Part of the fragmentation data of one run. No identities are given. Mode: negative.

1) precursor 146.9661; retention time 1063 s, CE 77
48.298:4; 51.261:4; 53.176:4; 53.288:4; 61.184:4; 61.988:100; 139.310:3

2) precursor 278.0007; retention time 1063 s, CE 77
57.865:93; 62.421:99; 62.928:86; 73.736:90; 123.135:80; 197.657:90; 267.906:100

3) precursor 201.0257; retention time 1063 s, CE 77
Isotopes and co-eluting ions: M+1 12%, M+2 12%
47.316:3; 57.099:2; 59.014:100; 64.279:2; 132.376:2; 150.354:3; 157.036:7; 157.798:3
201.025:6

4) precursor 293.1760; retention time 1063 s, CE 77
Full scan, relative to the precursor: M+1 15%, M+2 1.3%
80.073:12; 189.076:11; 220.147:49; 221.155:100; 232.924:12; 236.107:79; 274.883:39

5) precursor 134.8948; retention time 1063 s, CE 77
64.183:7; 90.400:9; 99.926:19; 134.895:100

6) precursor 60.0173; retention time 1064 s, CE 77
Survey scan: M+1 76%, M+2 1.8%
59.014:1; 60.017:100

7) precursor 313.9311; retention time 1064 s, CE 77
54.523:9; 61.989:100; 86.546:8; 136.317:8; 165.933:9

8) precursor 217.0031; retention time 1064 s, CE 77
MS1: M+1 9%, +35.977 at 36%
59.014:100; 75.848:6; 108.046:7; 174.993:27; 202.451:7

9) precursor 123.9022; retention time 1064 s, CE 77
40.293:8; 40.508:8; 58.750:9; 84.432:9; 87.573:9; 94.030:17; 111.551:9; 112.512:10
117.807:10; 123.902:100

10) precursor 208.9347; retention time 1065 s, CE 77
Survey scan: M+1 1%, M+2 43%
47.849:91; 54.654:88; 76.150:86; 81.595:100; 82.311:85; 114.402:97; 176.176:90; 197.635:87

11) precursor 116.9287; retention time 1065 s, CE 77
73.030:6; 99.926:30; 116.929:100

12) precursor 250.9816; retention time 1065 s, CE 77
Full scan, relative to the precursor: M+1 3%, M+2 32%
54.648:100; 56.514:98; 56.518:94; 118.932:78

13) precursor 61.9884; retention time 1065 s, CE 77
45.994:7; 61.988:100

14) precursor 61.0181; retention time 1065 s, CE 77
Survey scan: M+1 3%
60.994:1; 61.018:100

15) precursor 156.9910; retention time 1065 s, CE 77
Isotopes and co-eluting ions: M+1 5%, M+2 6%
40.975:8; 59.014:100

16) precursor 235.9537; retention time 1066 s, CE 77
76.717:95; 138.437:95; 162.844:100; 185.140:97

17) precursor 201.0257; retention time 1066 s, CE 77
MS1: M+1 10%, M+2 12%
59.014:100; 116.835:3; 157.036:7; 201.027:5

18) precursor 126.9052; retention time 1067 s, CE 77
43.985:2; 44.998:8; 59.014:3; 91.040:2; 126.905:100

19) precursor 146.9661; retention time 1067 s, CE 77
41.894:4; 45.993:6; 46.419:4; 61.988:100; 97.744:4

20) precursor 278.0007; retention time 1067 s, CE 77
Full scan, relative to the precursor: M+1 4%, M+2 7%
52.816:60; 61.989:100; 69.951:85; 96.194:78

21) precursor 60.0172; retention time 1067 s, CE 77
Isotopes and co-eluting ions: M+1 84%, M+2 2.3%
60.017:100

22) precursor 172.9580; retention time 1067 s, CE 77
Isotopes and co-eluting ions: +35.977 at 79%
76.970:31; 136.937:4; 154.948:100; 172.958:4

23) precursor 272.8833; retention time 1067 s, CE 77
66.886:5; 99.926:39; 116.929:100; 272.883:9

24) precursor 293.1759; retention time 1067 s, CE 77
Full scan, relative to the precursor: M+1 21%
89.912:8; 214.918:12; 220.147:47; 221.155:100; 236.105:52; 250.819:7; 267.925:8; 274.882:19

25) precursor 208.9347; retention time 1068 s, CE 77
53.642:100; 61.602:85; 65.087:75; 91.889:81; 133.381:87; 137.780:92; 148.931:80

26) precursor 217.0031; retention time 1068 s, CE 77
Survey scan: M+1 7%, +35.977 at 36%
51.958:7; 59.014:100; 63.611:8; 71.461:7; 87.806:8; 93.436:7; 121.357:8; 174.993:33

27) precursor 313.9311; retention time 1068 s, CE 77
61.988:100; 90.689:9; 92.028:8; 289.808:8

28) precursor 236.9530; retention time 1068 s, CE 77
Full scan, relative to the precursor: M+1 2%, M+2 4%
53.106:5; 71.643:5; 93.138:5; 93.442:6; 99.926:29; 116.929:100; 140.130:6; 202.744:6

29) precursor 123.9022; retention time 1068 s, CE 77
66.035:8; 94.030:12; 103.125:8; 123.902:100

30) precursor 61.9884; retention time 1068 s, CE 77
45.994:7; 61.988:100

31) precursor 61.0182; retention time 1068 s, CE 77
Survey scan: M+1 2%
61.018:100

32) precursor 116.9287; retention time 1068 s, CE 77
73.030:7; 99.926:36; 116.929:100

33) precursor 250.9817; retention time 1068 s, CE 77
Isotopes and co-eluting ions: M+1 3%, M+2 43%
95.812:100; 193.122:96

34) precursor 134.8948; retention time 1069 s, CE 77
46.948:7; 60.947:7; 99.926:19; 134.895:100

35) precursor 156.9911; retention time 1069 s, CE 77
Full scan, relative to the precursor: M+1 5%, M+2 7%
40.977:9; 59.014:100; 83.039:9

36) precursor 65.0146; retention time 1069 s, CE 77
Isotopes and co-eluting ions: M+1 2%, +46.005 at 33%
64.541:4; 65.015:100

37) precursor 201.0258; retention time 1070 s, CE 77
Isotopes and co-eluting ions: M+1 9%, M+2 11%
57.992:2; 59.014:100; 157.036:5; 201.026:3

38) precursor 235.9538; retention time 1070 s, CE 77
62.105:92; 67.566:94; 84.207:85; 95.223:100; 161.010:92

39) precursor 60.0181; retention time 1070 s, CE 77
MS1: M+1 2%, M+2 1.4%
59.014:1; 60.017:100

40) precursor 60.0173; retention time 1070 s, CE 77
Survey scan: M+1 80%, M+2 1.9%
59.014:1; 60.017:100

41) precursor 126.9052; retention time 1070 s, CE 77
44.998:6; 59.014:3; 98.047:2; 126.905:100

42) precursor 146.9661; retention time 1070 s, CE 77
45.994:4; 61.714:4; 61.988:100; 63.011:3; 86.499:3; 87.288:3

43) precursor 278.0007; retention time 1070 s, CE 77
54.218:82; 54.724:100; 70.785:83; 75.424:78; 93.626:83; 136.143:98; 235.944:83; 256.362:86

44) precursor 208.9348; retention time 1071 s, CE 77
50.949:93; 52.062:81; 84.887:90; 87.064:100; 105.028:92; 114.147:73; 118.136:84; 146.027:88
147.886:87; 150.851:95; 154.162:100; 158.822:83; 175.087:96; 183.094:92; 204.071:79

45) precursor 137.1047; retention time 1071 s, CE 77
76.970:19; 94.981:25; 137.105:100

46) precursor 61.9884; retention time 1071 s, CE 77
45.994:7; 61.988:100

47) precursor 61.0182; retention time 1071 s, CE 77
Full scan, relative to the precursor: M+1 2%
47.052:1; 61.018:100

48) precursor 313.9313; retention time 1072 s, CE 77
50.197:9; 50.843:9; 57.512:8; 61.988:100; 62.479:10; 67.937:10; 96.320:10; 127.237:10
140.362:11; 152.754:11; 222.391:11; 228.678:9

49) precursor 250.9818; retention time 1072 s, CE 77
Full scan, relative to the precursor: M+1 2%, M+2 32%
50.541:89; 61.458:92; 73.112:87; 76.361:86; 93.910:100

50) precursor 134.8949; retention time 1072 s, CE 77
42.578:6; 48.804:6; 65.179:6; 89.501:6; 99.926:13; 127.387:7; 134.895:100

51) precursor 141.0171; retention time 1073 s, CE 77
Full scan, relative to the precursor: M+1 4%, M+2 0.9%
47.026:1; 59.014:100; 113.070:2; 141.021:1

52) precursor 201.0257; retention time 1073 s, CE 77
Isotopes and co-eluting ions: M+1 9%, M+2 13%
59.014:100; 68.901:4; 157.036:8; 201.027:7

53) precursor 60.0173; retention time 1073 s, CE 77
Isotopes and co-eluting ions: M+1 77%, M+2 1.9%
60.017:100

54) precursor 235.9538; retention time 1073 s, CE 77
70.892:98; 94.654:100; 129.846:92; 141.347:96; 200.818:100

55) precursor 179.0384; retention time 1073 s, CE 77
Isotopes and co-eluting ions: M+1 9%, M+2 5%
46.391:93; 48.412:100; 67.073:88; 70.778:91; 77.145:91; 87.657:83; 95.352:97; 104.688:99
111.434:92; 111.584:96

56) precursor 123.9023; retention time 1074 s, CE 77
49.992:7; 55.968:9; 94.030:18; 123.902:100

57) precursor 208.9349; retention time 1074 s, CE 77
55.716:91; 73.725:99; 83.165:99; 114.690:88; 125.322:91; 125.890:95; 154.947:100; 174.795:95

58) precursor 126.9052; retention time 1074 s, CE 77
44.998:6; 59.014:4; 126.905:100

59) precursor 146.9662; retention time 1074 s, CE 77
45.994:4; 49.515:3; 61.988:100

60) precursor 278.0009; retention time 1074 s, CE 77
97.116:85; 115.855:100; 271.643:81

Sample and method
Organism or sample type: Escherichia coli
MS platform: Thermo Orbitrap Exploris 240
Preparation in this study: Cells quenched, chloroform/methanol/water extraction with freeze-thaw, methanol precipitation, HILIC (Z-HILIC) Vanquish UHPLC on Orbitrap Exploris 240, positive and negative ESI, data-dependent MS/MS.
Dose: 4x MIC
Material: bacterial cell pellet
Time: 2 h
Strain: clinical isolate
Dataset: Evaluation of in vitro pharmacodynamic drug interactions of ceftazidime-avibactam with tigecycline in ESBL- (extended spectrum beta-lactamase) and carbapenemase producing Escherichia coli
